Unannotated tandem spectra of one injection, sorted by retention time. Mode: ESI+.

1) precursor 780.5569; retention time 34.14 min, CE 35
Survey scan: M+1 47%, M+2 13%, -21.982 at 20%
- 500.3782 (100)
- 520.2844 (95)
- 502.5337 (58)
- 597.5583 (48)
- 518.2945 (47)
- 496.2751 (38)
- 683.4697 (37)
- 698.2538 (34)
- 702.6373 (30)
- 721.2177 (27)
- 453.4425 (26)
- 753.5539 (20)
- 666.2254 (19)
- 464.4380 (17)

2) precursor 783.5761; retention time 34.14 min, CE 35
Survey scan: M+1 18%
- 503.3762 (100)
- 502.5400 (73)
- 520.5964 (43)
- 521.2075 (38)
- 765.2414 (34)
- 732.9457 (25)
- 708.3177 (25)
- 589.7718 (21)
- 560.4019 (19)
- 519.3198 (19)
- 696.1933 (17)
- 609.1832 (16)
- 724.3202 (14)
- 669.4091 (13)

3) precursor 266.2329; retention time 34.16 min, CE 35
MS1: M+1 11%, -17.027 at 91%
- 238.0673 (100)
- 202.0637 (44)
- 166.0863 (14)
- 249.0783 (11)
- 167.1585 (4)
- 173.9808 (4)
- 203.1014 (4)
- 182.1301 (3)
- 238.9215 (3)

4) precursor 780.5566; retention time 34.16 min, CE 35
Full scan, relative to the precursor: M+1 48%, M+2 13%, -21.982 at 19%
- 518.3760 (100)
- 520.6437 (34)
- 761.7187 (33)
- 646.3867 (25)
- 502.3131 (20)
- 500.5599 (18)
- 762.4656 (18)
- 467.4560 (13)
- 728.9481 (12)
- 337.3234 (11)
- 680.4249 (11)
- 596.9843 (9)
- 760.8123 (9)
- 702.2234 (8)

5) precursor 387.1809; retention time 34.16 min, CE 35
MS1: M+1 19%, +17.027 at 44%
- 281.1862 (100)
- 263.0554 (62)
- 119.1384 (39)
- 265.2509 (28)
- 233.1357 (18)
- 245.1195 (17)
- 145.0463 (15)
- 137.1414 (11)
- 369.1831 (10)
- 203.1332 (7)
- 223.1184 (5)

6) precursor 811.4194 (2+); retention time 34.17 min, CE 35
- 736.9276 (100)
- 680.5074 (33)
- 788.4589 (13)
- 1165.5170 (13)
- 722.8289 (11)
- 679.8921 (11)
- 666.2094 (10)
- 793.7007 (8)
- 1222.4846 (6)
- 1164.5256 (6)
- 728.1553 (5)
- 1066.5347 (5)
- 737.9799 (5)
- 1166.5646 (4)

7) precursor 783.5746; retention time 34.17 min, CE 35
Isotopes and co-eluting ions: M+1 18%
- 502.3253 (100)
- 739.4863 (56)
- 503.2812 (55)
- 520.4557 (44)
- 701.2602 (24)
- 765.2582 (19)
- 553.3132 (19)
- 453.2067 (17)
- 426.9830 (14)
- 383.3694 (13)
- 329.1951 (12)
- 521.4565 (12)
- 582.7475 (12)
- 591.3778 (12)

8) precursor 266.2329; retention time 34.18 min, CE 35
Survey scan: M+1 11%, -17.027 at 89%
- 238.0672 (100)
- 202.0774 (41)
- 249.1019 (33)
- 166.1044 (9)
- 174.0698 (9)
- 167.1195 (5)

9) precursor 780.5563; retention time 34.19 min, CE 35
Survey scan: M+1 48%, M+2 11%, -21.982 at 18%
- 597.6448 (100)
- 618.2828 (98)
- 697.2954 (85)
- 500.4705 (79)
- 502.5091 (78)
- 761.4283 (65)
- 518.3729 (58)
- 520.3777 (55)
- 762.3791 (34)
- 763.2527 (33)
- 662.3662 (24)
- 698.4266 (24)
- 521.2859 (21)
- 465.3193 (20)

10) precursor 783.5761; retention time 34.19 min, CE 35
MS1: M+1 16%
- 706.0091 (100)
- 502.3616 (58)
- 760.1307 (43)
- 503.6875 (28)
- 520.4315 (25)
- 521.6108 (24)
- 705.3250 (24)
- 561.0681 (24)
- 600.7123 (24)
- 363.1960 (19)
- 733.1241 (16)
- 755.3850 (16)
- 765.5436 (16)
- 764.8926 (15)

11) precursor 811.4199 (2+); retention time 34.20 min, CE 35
- 736.9766 (100)
- 680.2329 (38)
- 1165.5024 (17)
- 722.9551 (15)
- 788.3091 (15)
- 680.9772 (10)
- 793.5611 (9)
- 666.4034 (9)
- 1222.5074 (6)
- 1164.4941 (5)
- 1066.3824 (5)
- 789.0008 (5)
- 728.2240 (4)
- 1065.4441 (4)

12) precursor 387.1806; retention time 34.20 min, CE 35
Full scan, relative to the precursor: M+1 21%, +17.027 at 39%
- 281.1430 (100)
- 262.9984 (52)
- 119.0956 (37)
- 127.1431 (28)
- 265.2144 (26)
- 233.0045 (25)
- 369.2881 (21)
- 145.0573 (17)
- 296.9097 (16)
- 245.0651 (13)
- 137.1646 (9)
- 203.1810 (7)
- 258.7645 (3)

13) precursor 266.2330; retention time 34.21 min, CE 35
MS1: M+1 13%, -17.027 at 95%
- 237.9243 (100)
- 249.1119 (70)
- 202.0099 (70)
- 165.9673 (15)
- 138.1019 (13)
- 174.0317 (10)
- 166.9869 (10)
- 257.0592 (7)
- 195.0759 (6)
- 258.2176 (5)
- 238.9132 (4)
- 202.8911 (4)
- 230.1036 (4)
- 223.0341 (3)

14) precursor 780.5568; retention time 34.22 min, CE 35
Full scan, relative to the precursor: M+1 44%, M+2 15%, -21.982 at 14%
- 500.3961 (100)
- 502.5716 (64)
- 520.4133 (61)
- 762.3629 (38)
- 518.4629 (34)
- 697.2272 (29)
- 597.4808 (22)
- 664.4917 (17)
- 642.6196 (15)
- 692.2900 (14)
- 680.1848 (13)
- 548.3907 (11)
- 552.1578 (11)
- 677.5378 (9)

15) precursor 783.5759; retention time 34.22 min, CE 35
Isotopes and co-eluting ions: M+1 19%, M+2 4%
- 502.3964 (100)
- 520.5516 (75)
- 503.3453 (69)
- 521.5476 (26)
- 611.5859 (24)
- 739.5956 (23)
- 311.1361 (22)
- 621.5418 (18)
- 598.2439 (17)
- 600.5122 (16)
- 726.2820 (15)
- 448.4156 (15)
- 447.2468 (14)
- 765.3782 (14)

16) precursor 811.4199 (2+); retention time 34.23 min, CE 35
- 736.7895 (100)
- 680.2441 (50)
- 737.4886 (31)
- 788.5168 (18)
- 680.9379 (16)
- 1165.4917 (16)
- 722.7834 (14)
- 666.4615 (12)
- 793.7114 (10)
- 1222.5511 (8)
- 1066.4399 (8)
- 1164.4952 (8)
- 728.0164 (8)
- 1166.5535 (5)

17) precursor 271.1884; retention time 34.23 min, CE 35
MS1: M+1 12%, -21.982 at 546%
- 253.2944 (100)
- 173.1838 (8)
- 147.1004 (7)
- 235.0578 (7)
- 157.1740 (5)
- 155.1910 (4)
- 225.2634 (4)
- 210.9472 (4)
- 192.8400 (4)
- 243.2165 (3)
- 223.1522 (3)

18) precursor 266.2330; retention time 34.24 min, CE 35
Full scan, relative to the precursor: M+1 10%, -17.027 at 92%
- 249.1408 (100)
- 238.0542 (45)
- 202.0405 (24)
- 166.0059 (6)
- 230.2799 (4)
- 174.1043 (4)
- 167.0701 (4)

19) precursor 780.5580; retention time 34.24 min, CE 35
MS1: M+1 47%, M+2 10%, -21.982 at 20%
- 520.4578 (100)
- 502.3391 (50)
- 553.6286 (36)
- 500.4302 (31)
- 667.1713 (30)
- 699.6590 (23)
- 397.3913 (22)
- 498.3062 (19)
- 518.5757 (17)
- 762.2070 (17)
- 549.0439 (11)
- 369.2686 (10)
- 537.3747 (8)
- 597.4078 (8)

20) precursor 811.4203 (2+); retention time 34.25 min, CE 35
- 736.7684 (100)
- 680.2231 (46)
- 737.4832 (31)
- 788.4901 (19)
- 723.0072 (18)
- 681.0124 (17)
- 1165.5828 (17)
- 666.2770 (12)
- 1222.6031 (11)
- 1164.7032 (11)
- 1066.5093 (9)
- 794.1650 (8)
- 728.0414 (7)
- 1166.5287 (7)

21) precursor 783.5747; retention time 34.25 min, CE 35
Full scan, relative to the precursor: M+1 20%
- 502.3843 (100)
- 503.4304 (83)
- 559.1308 (77)
- 520.2086 (71)
- 599.3217 (49)
- 455.3397 (41)
- 521.2112 (35)
- 579.4440 (19)
- 765.0898 (16)
- 652.8952 (12)
- 469.3647 (10)
- 739.6266 (9)
- 535.4052 (8)
- 683.4828 (7)

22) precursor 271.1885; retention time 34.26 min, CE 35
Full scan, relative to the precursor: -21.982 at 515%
- 253.0737 (100)
- 215.0665 (16)
- 178.9954 (12)
- 242.9812 (10)
- 229.9355 (9)
- 165.1179 (6)
- 154.9614 (6)
- 199.1608 (5)
- 231.2348 (4)
- 127.1512 (4)
- 124.1500 (4)
- 147.1075 (3)

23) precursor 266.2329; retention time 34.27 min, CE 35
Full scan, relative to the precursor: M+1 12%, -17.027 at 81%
- 237.9676 (100)
- 201.9879 (55)
- 249.2335 (53)
- 166.1879 (15)
- 167.0844 (6)
- 174.0889 (5)
- 257.2662 (5)
- 138.0937 (4)
- 195.1660 (4)
- 238.9655 (3)

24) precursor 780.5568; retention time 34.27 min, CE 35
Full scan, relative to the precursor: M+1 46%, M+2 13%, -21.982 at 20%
- 762.0461 (100)
- 502.3127 (96)
- 500.4066 (62)
- 697.3380 (55)
- 569.3549 (32)
- 520.2492 (31)
- 469.3402 (31)
- 721.5157 (25)
- 537.6284 (24)
- 597.5787 (23)
- 632.3610 (21)
- 728.6282 (18)
- 663.2663 (16)
- 662.4363 (16)

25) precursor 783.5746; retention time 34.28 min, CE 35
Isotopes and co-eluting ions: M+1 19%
- 503.4835 (100)
- 521.2822 (84)
- 502.5052 (45)
- 600.5044 (39)
- 724.2401 (27)
- 764.4105 (27)
- 520.2793 (26)
- 623.2441 (23)
- 504.5211 (23)
- 564.3618 (22)
- 555.1276 (20)
- 451.3697 (19)
- 642.1848 (16)
- 429.3082 (15)

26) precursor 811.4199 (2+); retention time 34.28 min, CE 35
- 736.9424 (100)
- 680.2943 (40)
- 788.5241 (20)
- 1165.5173 (16)
- 666.2776 (10)
- 722.8214 (10)
- 681.0400 (8)
- 1164.4896 (7)
- 1066.4316 (7)
- 794.0449 (6)
- 728.2038 (5)
- 1222.5491 (4)
- 1221.7241 (4)
- 1166.4994 (4)

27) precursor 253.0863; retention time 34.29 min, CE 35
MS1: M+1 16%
- 151.1658 (100)
- 225.2849 (8)
- 197.2305 (8)
- 238.0538 (6)
- 152.0827 (5)
- 185.1592 (5)
- 156.1199 (5)
- 239.1594 (3)

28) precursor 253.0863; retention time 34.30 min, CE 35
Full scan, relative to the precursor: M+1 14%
- 151.0630 (100)
- 238.0390 (12)
- 129.1518 (11)
- 225.1647 (7)
- 239.0492 (5)
- 182.1057 (4)
- 169.2210 (3)

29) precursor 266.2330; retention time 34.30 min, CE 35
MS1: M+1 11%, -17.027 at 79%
- 249.1305 (100)
- 238.0538 (46)
- 202.0744 (23)
- 166.0371 (7)
- 174.0037 (3)

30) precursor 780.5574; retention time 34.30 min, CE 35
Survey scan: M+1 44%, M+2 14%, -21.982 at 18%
- 500.1603 (100)
- 520.4836 (80)
- 502.4776 (66)
- 597.4658 (52)
- 548.5265 (50)
- 518.3136 (41)
- 697.5906 (33)
- 614.3372 (20)
- 490.0879 (15)
- 696.4466 (15)
- 762.1422 (15)
- 362.2921 (13)
- 539.5746 (12)
- 624.6080 (12)

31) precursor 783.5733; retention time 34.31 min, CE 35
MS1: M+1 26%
- 520.4710 (100)
- 502.3281 (46)
- 503.5001 (39)
- 521.5460 (34)
- 547.2742 (28)
- 679.3072 (25)
- 688.1271 (22)
- 683.5390 (22)
- 571.2154 (21)
- 456.5449 (21)
- 671.4374 (18)
- 585.7281 (15)
- 509.5209 (13)
- 599.6149 (11)

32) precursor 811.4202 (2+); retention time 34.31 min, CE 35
- 736.7935 (100)
- 680.5439 (50)
- 737.4445 (33)
- 788.4797 (26)
- 666.3757 (18)
- 1165.6403 (17)
- 679.9053 (15)
- 722.8651 (11)
- 1164.7577 (11)
- 793.6404 (10)
- 1222.5132 (9)
- 1066.4746 (7)
- 1065.5031 (5)
- 802.0060 (5)

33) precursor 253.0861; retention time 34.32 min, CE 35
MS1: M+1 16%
- 151.0385 (100)
- 238.2291 (25)
- 128.9603 (9)
- 167.0726 (6)
- 178.9740 (5)
- 197.1435 (5)
- 185.2374 (4)
- 239.0742 (3)
- 152.1510 (3)

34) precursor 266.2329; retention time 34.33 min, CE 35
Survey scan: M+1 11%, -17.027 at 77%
- 238.0040 (100)
- 249.0065 (65)
- 202.0579 (60)
- 165.9707 (13)
- 174.1465 (9)
- 167.0012 (6)
- 223.1010 (5)
- 195.1400 (4)
- 230.2625 (3)

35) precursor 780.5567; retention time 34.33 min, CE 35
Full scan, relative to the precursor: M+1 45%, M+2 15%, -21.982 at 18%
- 500.4713 (100)
- 520.3448 (86)
- 762.3882 (62)
- 597.7585 (59)
- 518.1736 (40)
- 554.3843 (37)
- 697.0821 (34)
- 756.0210 (31)
- 639.1932 (28)
- 619.4236 (27)
- 442.9257 (26)
- 595.2917 (22)
- 483.2162 (20)
- 469.4462 (19)

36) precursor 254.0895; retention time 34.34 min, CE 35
- 151.0048 (100)
- 152.1376 (91)
- 239.0151 (28)
- 226.1932 (17)
- 129.0748 (16)
- 130.0678 (10)
- 237.9310 (9)
- 240.2347 (5)
- 168.1359 (4)
- 225.1162 (3)
- 186.0489 (3)
- 170.1454 (3)

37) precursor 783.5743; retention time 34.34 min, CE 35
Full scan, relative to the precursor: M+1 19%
- 503.3809 (100)
- 520.3090 (84)
- 502.4212 (48)
- 765.7828 (42)
- 521.3284 (32)
- 599.2819 (31)
- 464.3765 (31)
- 600.3769 (31)
- 675.1553 (21)
- 747.1146 (20)
- 621.5723 (17)
- 614.9185 (16)
- 667.6516 (15)
- 597.9894 (15)

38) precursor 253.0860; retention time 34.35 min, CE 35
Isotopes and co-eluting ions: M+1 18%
- 151.1002 (100)
- 238.0743 (13)
- 128.9926 (9)
- 239.1952 (6)

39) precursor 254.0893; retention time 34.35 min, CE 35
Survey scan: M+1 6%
- 151.0616 (100)
- 152.0941 (73)
- 239.0488 (25)
- 153.1886 (21)
- 226.2094 (8)
- 198.2194 (7)
- 240.2316 (6)
- 208.0082 (5)
- 186.2101 (4)

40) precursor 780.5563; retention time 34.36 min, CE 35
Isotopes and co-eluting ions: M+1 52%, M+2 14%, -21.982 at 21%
- 500.3349 (100)
- 549.0538 (54)
- 762.0099 (48)
- 502.4211 (43)
- 677.4188 (40)
- 697.2784 (35)
- 519.8831 (29)
- 520.5831 (28)
- 597.1930 (21)
- 503.0949 (19)
- 518.1201 (16)
- 240.1402 (15)
- 700.4368 (14)
- 479.6821 (12)

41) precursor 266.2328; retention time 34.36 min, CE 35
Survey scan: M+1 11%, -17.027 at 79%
- 238.0470 (100)
- 201.9595 (61)
- 173.9956 (10)
- 166.0882 (8)
- 167.0451 (5)
- 195.1732 (3)

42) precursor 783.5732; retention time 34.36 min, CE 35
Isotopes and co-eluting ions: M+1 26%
- 502.4666 (100)
- 503.4936 (60)
- 439.3657 (45)
- 585.4414 (35)
- 733.5537 (30)
- 600.4743 (26)
- 522.4277 (25)
- 584.3790 (24)
- 717.9653 (24)
- 521.3337 (24)
- 740.5056 (24)
- 469.2516 (23)
- 447.1416 (21)
- 764.5860 (20)

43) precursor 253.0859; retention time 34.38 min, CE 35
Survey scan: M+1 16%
- 151.1137 (100)
- 129.0304 (20)
- 238.1867 (16)
- 225.1977 (11)
- 239.1288 (6)
- 152.0090 (5)
- 178.9976 (5)

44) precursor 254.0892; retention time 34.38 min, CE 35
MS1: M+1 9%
- 152.0765 (100)
- 151.0651 (71)
- 239.2492 (38)
- 226.1868 (11)
- 129.0652 (11)
- 240.2231 (10)
- 198.1010 (8)
- 225.1739 (6)
- 238.1466 (5)
- 186.0869 (4)
- 180.2109 (4)
- 184.0683 (4)
- 227.2612 (4)
- 167.9669 (4)

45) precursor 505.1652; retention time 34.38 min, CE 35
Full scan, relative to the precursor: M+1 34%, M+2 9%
- 253.1914 (100)
- 431.6978 (17)
- 487.2293 (16)
- 496.3587 (10)
- 466.8469 (6)
- 440.7387 (5)
- 333.1394 (4)
- 320.7892 (4)

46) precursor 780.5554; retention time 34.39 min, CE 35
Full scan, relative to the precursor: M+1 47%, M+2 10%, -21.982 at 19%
- 520.2874 (100)
- 500.5486 (85)
- 502.3403 (75)
- 705.6139 (70)
- 762.5323 (64)
- 469.2859 (60)
- 518.3421 (57)
- 255.0865 (35)
- 721.4764 (35)
- 421.4693 (21)
- 597.6319 (18)
- 730.3101 (18)
- 528.9488 (15)
- 593.1423 (13)

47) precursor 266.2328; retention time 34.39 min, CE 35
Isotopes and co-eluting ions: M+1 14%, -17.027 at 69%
- 238.0650 (100)
- 202.0438 (49)
- 165.9814 (10)
- 173.9385 (9)
- 223.0225 (4)
- 194.9883 (4)
- 166.9394 (4)

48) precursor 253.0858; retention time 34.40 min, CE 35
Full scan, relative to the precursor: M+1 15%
- 151.0289 (100)
- 238.0636 (32)
- 225.1181 (17)
- 129.0680 (8)
- 197.1378 (6)
- 239.0038 (6)
- 191.0675 (4)

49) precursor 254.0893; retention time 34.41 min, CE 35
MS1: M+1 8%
- 152.1771 (100)
- 151.1496 (86)
- 239.1578 (27)
- 226.2491 (21)
- 153.1390 (10)
- 198.1168 (6)
- 180.1879 (6)
- 168.1199 (5)
- 240.1578 (5)
- 169.0281 (5)
- 179.0894 (4)
- 141.0382 (4)
- 208.1242 (4)
- 184.0918 (3)

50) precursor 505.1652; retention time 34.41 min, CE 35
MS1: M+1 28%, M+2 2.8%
- 431.8244 (100)
- 487.4850 (54)
- 496.3767 (39)
- 253.1526 (24)
- 400.2296 (19)
- 365.4255 (16)
- 441.2257 (12)
- 267.2581 (10)
- 332.1809 (10)
- 227.1213 (10)
- 179.0411 (9)
- 313.2964 (8)
- 176.8324 (8)
- 488.2054 (7)

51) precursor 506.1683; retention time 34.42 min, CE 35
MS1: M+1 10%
- 254.2366 (100)
- 253.1356 (90)
- 183.9736 (22)
- 485.3297 (17)
- 437.8492 (8)
- 487.9158 (7)
- 409.9438 (7)
- 423.7054 (6)
- 413.9471 (6)
- 488.7447 (5)
- 431.7386 (5)
- 308.1098 (5)
- 489.3513 (5)
- 255.1633 (4)

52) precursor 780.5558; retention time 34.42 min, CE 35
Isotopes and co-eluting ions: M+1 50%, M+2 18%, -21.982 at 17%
- 520.2353 (100)
- 502.4709 (77)
- 500.2197 (66)
- 518.3702 (35)
- 597.6081 (34)
- 762.3400 (25)
- 697.3304 (22)
- 704.5990 (21)
- 642.6186 (18)
- 453.5054 (14)
- 537.2125 (13)
- 277.2608 (11)
- 626.3929 (10)
- 618.4289 (9)

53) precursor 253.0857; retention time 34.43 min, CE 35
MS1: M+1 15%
- 151.0728 (100)
- 238.1810 (16)
- 225.2280 (8)
- 129.1049 (8)
- 167.1983 (4)
- 239.0754 (3)

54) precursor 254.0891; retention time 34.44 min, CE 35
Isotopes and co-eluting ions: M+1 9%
- 152.0585 (100)
- 151.0825 (90)
- 226.2160 (36)
- 239.1372 (31)
- 130.1380 (15)
- 240.2847 (9)
- 184.1109 (9)
- 128.8648 (7)
- 182.9777 (6)
- 238.1349 (5)
- 168.1987 (5)
- 212.2392 (3)
- 186.2271 (3)

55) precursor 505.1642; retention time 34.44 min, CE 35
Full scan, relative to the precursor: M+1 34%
- 253.0779 (100)
- 184.1734 (24)
- 304.0113 (11)
- 150.9763 (10)
- 279.1804 (7)
- 461.4539 (6)
- 487.3708 (6)
- 441.0861 (6)
- 352.6848 (5)
- 434.7685 (5)
- 403.3325 (5)
- 377.2825 (5)
- 483.7510 (5)
- 379.1861 (4)

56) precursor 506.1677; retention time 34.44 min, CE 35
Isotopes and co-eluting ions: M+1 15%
- 253.1554 (100)
- 254.2105 (97)
- 445.4736 (4)
- 488.3927 (3)
- 432.7937 (3)
- 431.8422 (3)
- 184.1318 (3)
- 390.4158 (3)

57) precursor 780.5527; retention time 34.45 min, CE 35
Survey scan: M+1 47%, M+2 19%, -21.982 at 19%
- 502.4758 (100)
- 500.3316 (82)
- 518.2517 (67)
- 762.2487 (60)
- 446.2880 (36)
- 520.3158 (28)
- 721.4332 (25)
- 697.5115 (23)
- 730.8251 (20)
- 607.8247 (19)
- 643.3541 (16)
- 606.2607 (15)
- 562.5826 (13)
- 680.2381 (13)

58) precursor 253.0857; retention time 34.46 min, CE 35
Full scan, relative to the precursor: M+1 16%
- 151.0700 (100)
- 238.1628 (13)
- 225.0563 (11)
- 239.1458 (8)
- 128.9540 (7)
- 152.0588 (6)
- 197.2205 (4)
- 179.1233 (4)
- 157.1949 (4)
- 207.0538 (3)

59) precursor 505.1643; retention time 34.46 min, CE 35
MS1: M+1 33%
- 253.2056 (100)
- 184.1550 (14)
- 443.9330 (14)
- 487.3009 (12)
- 405.3823 (10)
- 432.2507 (9)
- 448.0213 (7)
- 445.2531 (6)
- 446.2752 (4)
- 290.9407 (4)
- 215.0757 (4)
- 213.0173 (3)
- 258.9376 (3)
- 308.1159 (3)

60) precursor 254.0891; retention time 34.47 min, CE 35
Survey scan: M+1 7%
- 150.9251 (100)
- 151.9921 (93)
- 226.1618 (17)
- 239.1373 (16)
- 129.0356 (10)
- 239.9511 (9)
- 130.0067 (7)
- 197.9679 (6)
- 168.0981 (3)

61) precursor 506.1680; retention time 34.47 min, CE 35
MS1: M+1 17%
- 254.1360 (100)
- 253.1093 (97)
- 431.5146 (4)
- 387.3629 (3)

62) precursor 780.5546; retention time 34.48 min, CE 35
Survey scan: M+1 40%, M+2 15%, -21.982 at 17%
- 520.4844 (100)
- 502.3128 (86)
- 518.2212 (85)
- 500.3930 (76)
- 617.4698 (54)
- 721.4766 (50)
- 697.2867 (49)
- 736.6781 (37)
- 444.2622 (34)
- 582.4299 (29)
- 682.5377 (26)
- 730.1896 (23)
- 354.1834 (21)
- 597.3577 (19)

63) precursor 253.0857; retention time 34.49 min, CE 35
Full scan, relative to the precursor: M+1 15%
- 151.0258 (100)
- 197.1720 (9)
- 238.1635 (9)
- 225.1684 (8)
- 239.1645 (6)
- 152.1970 (5)
- 167.1734 (4)

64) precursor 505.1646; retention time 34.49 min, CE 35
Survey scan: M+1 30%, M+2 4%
- 253.1271 (100)
- 432.0856 (21)
- 461.2211 (12)
- 487.4982 (9)
- 444.9944 (7)
- 311.6787 (6)
- 371.4432 (6)
- 347.2986 (5)
- 213.2470 (5)
- 389.4134 (5)
- 349.3664 (5)
- 480.4822 (5)
- 359.0949 (5)
- 184.0586 (4)

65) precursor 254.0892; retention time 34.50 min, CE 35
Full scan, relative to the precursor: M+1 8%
- 151.1172 (100)
- 152.0899 (73)
- 239.1911 (25)
- 198.1288 (15)
- 226.2407 (12)
- 240.2887 (9)
- 153.1049 (8)
- 130.1323 (6)
- 179.9169 (6)
- 129.0110 (6)
- 238.1407 (6)
- 227.2052 (4)
- 185.7750 (3)
- 194.1997 (3)

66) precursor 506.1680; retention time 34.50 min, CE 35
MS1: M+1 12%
- 253.1404 (100)
- 254.1744 (77)
- 432.1313 (6)
- 488.4843 (6)
- 432.9122 (4)
- 184.0143 (4)
- 443.7390 (3)

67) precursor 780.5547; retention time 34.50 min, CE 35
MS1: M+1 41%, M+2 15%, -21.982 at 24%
- 502.2617 (100)
- 500.4274 (88)
- 520.4691 (61)
- 762.4951 (51)
- 553.4012 (29)
- 682.1115 (27)
- 335.1873 (25)
- 761.4568 (23)
- 467.3865 (18)
- 721.7521 (17)
- 607.2985 (17)
- 518.4459 (15)
- 569.4399 (15)
- 646.4888 (14)

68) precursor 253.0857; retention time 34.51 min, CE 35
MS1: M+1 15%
- 151.0446 (100)
- 238.0413 (27)
- 129.1694 (17)
- 225.2006 (11)
- 152.1442 (5)
- 239.0569 (5)
- 167.1047 (4)

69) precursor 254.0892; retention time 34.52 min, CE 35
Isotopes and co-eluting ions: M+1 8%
- 151.0659 (100)
- 152.0476 (88)
- 239.1194 (37)
- 240.1751 (17)
- 226.2796 (16)
- 198.1513 (13)
- 129.9473 (10)
- 195.1059 (9)
- 168.1232 (9)
- 180.1948 (8)
- 107.0496 (6)
- 104.0952 (6)
- 197.2494 (4)
- 148.1862 (3)

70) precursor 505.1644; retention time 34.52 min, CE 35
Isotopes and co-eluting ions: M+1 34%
- 253.2760 (100)
- 487.4809 (55)
- 445.3329 (34)
- 380.3019 (19)
- 412.7924 (18)
- 444.3695 (13)
- 435.2282 (12)
- 241.1324 (11)
- 297.1802 (11)
- 310.0139 (10)
- 460.5034 (10)
- 222.2372 (9)
- 443.2434 (9)
- 201.1445 (8)

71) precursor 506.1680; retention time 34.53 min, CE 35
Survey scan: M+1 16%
- 253.1937 (100)
- 254.1397 (92)
- 432.6888 (25)
- 445.4072 (7)
- 184.1256 (7)
- 413.2419 (5)
- 152.1465 (5)
- 447.9065 (5)
- 459.8357 (5)
- 384.7885 (4)
- 193.2005 (3)
- 381.0342 (3)

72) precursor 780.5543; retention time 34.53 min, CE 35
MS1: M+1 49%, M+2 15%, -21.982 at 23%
- 520.4759 (100)
- 502.4652 (97)
- 500.3093 (84)
- 721.2098 (42)
- 697.4579 (35)
- 597.5541 (31)
- 626.7547 (26)
- 676.3047 (26)
- 762.6434 (23)
- 518.6313 (16)
- 518.0248 (13)
- 761.2247 (11)
- 553.2930 (9)
- 469.9184 (9)

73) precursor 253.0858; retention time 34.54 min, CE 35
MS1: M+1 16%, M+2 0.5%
- 151.1128 (100)
- 129.1030 (18)
- 197.0627 (9)
- 225.2337 (9)
- 238.0546 (9)
- 167.1808 (8)
- 239.1619 (6)
- 185.2170 (5)
- 145.1208 (4)
- 183.2033 (3)
- 179.1324 (3)

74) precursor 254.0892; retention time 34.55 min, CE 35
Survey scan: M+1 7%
- 151.9937 (100)
- 151.1108 (89)
- 238.9699 (19)
- 226.1636 (15)
- 130.1386 (13)
- 240.0407 (11)
- 198.2052 (8)
- 168.1366 (5)
- 129.0839 (4)
- 194.9102 (3)

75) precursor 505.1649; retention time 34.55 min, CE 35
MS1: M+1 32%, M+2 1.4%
- 253.0954 (100)
- 431.8905 (19)
- 184.1323 (12)
- 431.2437 (11)
- 487.1693 (7)
- 477.0400 (6)
- 445.0683 (6)
- 338.1219 (5)
- 411.2757 (5)
- 380.3727 (5)
- 460.5160 (5)
- 407.4267 (4)
- 423.8191 (4)
- 174.8345 (3)

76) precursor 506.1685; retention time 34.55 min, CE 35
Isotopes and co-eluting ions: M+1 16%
- 253.1782 (100)
- 254.1654 (75)
- 184.0929 (43)
- 432.3825 (41)
- 482.5434 (38)
- 485.2684 (24)
- 496.6932 (21)
- 435.4405 (21)
- 488.5310 (20)
- 464.2635 (19)
- 423.7955 (17)
- 492.0314 (16)
- 275.3202 (14)
- 439.7502 (12)

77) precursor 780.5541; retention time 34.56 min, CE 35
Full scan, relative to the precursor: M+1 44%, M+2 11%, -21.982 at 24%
- 500.4596 (100)
- 520.4955 (56)
- 502.3476 (49)
- 518.1703 (35)
- 761.6337 (33)
- 639.2131 (18)
- 697.4587 (18)
- 721.4980 (15)
- 597.5380 (13)
- 762.4534 (11)
- 658.6273 (10)
- 519.7538 (9)
- 419.1506 (6)
- 569.4739 (6)

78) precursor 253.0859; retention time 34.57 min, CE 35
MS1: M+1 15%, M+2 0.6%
- 151.1302 (100)
- 237.9987 (8)
- 155.1089 (8)
- 128.9422 (6)
- 171.2035 (4)
- 119.0068 (4)
- 197.2203 (4)
- 169.1606 (3)
- 223.1669 (3)
- 224.1218 (3)

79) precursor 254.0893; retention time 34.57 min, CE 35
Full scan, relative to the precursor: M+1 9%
- 151.0521 (100)
- 152.1181 (97)
- 239.1440 (42)
- 198.0547 (17)
- 129.1533 (11)
- 226.2272 (7)
- 130.0269 (5)
- 180.0418 (5)
- 140.8515 (4)
- 186.0278 (3)

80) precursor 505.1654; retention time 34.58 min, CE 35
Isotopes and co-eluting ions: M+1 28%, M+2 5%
- 253.2044 (100)
- 431.8521 (38)
- 487.4576 (30)
- 428.7376 (19)
- 183.9586 (14)
- 349.2106 (10)
- 391.2703 (7)
- 434.6647 (6)
- 488.2548 (6)
- 309.0977 (5)
- 479.1041 (5)
- 419.1033 (5)
- 384.4185 (4)
- 227.0824 (4)

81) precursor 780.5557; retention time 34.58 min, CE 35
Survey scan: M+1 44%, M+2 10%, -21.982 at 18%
- 500.3843 (100)
- 762.4279 (61)
- 697.4396 (32)
- 682.4394 (30)
- 469.4537 (28)
- 763.4145 (24)
- 520.2762 (18)
- 502.2382 (17)
- 568.3550 (15)
- 597.5296 (15)
- 257.8781 (13)
- 744.4499 (13)
- 254.2710 (13)
- 730.1002 (12)

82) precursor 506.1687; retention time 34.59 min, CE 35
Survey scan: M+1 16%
- 253.2196 (100)
- 254.1336 (61)
- 496.9627 (61)
- 495.5852 (49)
- 184.1170 (43)
- 435.9330 (42)
- 363.2144 (34)
- 488.2955 (33)
- 409.8932 (29)
- 457.3136 (28)
- 490.8669 (27)
- 432.1613 (23)
- 467.5652 (22)
- 478.4891 (20)

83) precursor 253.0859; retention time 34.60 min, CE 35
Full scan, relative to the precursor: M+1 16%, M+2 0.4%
- 151.0407 (100)
- 238.1274 (28)
- 129.0869 (17)
- 225.2321 (15)
- 123.0850 (4)
- 154.1921 (4)
- 183.0521 (4)
- 197.2019 (3)
- 167.0558 (3)
- 191.1664 (3)

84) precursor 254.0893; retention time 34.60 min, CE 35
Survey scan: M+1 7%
- 151.0177 (100)
- 152.0269 (96)
- 226.1158 (25)
- 168.1581 (13)
- 184.1483 (9)
- 239.1742 (9)
- 130.1247 (6)
- 245.1814 (6)
- 240.2566 (6)
- 180.1758 (5)
- 167.1085 (5)
- 170.1885 (5)
- 129.1634 (5)
- 152.9708 (4)

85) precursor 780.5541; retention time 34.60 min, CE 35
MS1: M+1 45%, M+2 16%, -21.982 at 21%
- 500.1961 (100)
- 502.4446 (60)
- 508.0846 (33)
- 762.2274 (26)
- 520.5279 (19)
- 400.9410 (17)
- 606.4946 (15)
- 608.8237 (15)
- 617.9371 (13)
- 518.2637 (13)
- 532.0672 (10)
- 537.2823 (8)
- 730.5211 (7)
- 721.6323 (7)

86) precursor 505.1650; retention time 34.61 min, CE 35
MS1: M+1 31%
- 253.0901 (100)
- 431.4837 (73)
- 383.9358 (59)
- 496.1003 (51)
- 184.1437 (41)
- 455.6647 (35)
- 357.8154 (33)
- 291.2903 (32)
- 441.0675 (30)
- 376.3264 (29)
- 193.0167 (27)
- 477.0650 (24)
- 459.3058 (22)
- 486.8202 (21)

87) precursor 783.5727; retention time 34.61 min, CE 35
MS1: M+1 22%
- 520.3944 (100)
- 502.4617 (98)
- 521.5151 (52)
- 503.5214 (39)
- 637.2114 (13)
- 600.6347 (11)
- 747.4602 (10)
- 576.5923 (9)
- 685.7851 (7)
- 325.2000 (6)
- 683.6888 (6)
- 443.2083 (6)
- 559.1802 (6)
- 693.0643 (6)

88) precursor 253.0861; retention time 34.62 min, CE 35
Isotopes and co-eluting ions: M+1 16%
- 151.1597 (100)
- 238.0703 (21)
- 197.1115 (11)
- 151.9759 (8)
- 239.1390 (7)
- 225.2186 (7)
- 129.0787 (4)
- 207.1318 (4)
- 183.1906 (3)

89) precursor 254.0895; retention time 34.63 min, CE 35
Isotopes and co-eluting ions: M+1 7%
- 151.0823 (100)
- 152.0977 (92)
- 226.1628 (19)
- 130.1098 (15)
- 239.1394 (9)
- 240.1758 (8)
- 153.1898 (8)
- 194.9151 (7)
- 129.1153 (7)
- 237.2366 (4)
- 238.2476 (4)
- 142.0678 (4)
- 182.0377 (3)

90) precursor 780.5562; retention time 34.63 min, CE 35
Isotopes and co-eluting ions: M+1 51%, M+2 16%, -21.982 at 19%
- 500.1826 (100)
- 502.5171 (95)
- 520.0508 (77)
- 761.8217 (49)
- 707.6815 (24)
- 548.0167 (23)
- 628.6212 (23)
- 682.6741 (23)
- 590.5128 (22)
- 651.5081 (21)
- 536.2360 (21)
- 684.6467 (20)
- 762.5640 (19)
- 522.3440 (17)

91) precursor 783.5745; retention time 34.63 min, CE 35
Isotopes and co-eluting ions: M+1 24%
- 520.3004 (100)
- 521.3347 (75)
- 502.4691 (49)
- 765.2492 (47)
- 503.5309 (40)
- 674.0411 (25)
- 750.8408 (19)
- 683.3834 (17)
- 478.4251 (16)
- 443.0013 (14)
- 599.6454 (12)
- 679.4789 (11)
- 571.6020 (11)
- 747.4960 (9)

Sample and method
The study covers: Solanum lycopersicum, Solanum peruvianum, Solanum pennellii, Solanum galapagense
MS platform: LTQ-FT (Thermo Fisher Scientific)
Sample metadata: cultivar: Micro-Tom; organism: Solanum lycopersicum; tissue: fruit
Project: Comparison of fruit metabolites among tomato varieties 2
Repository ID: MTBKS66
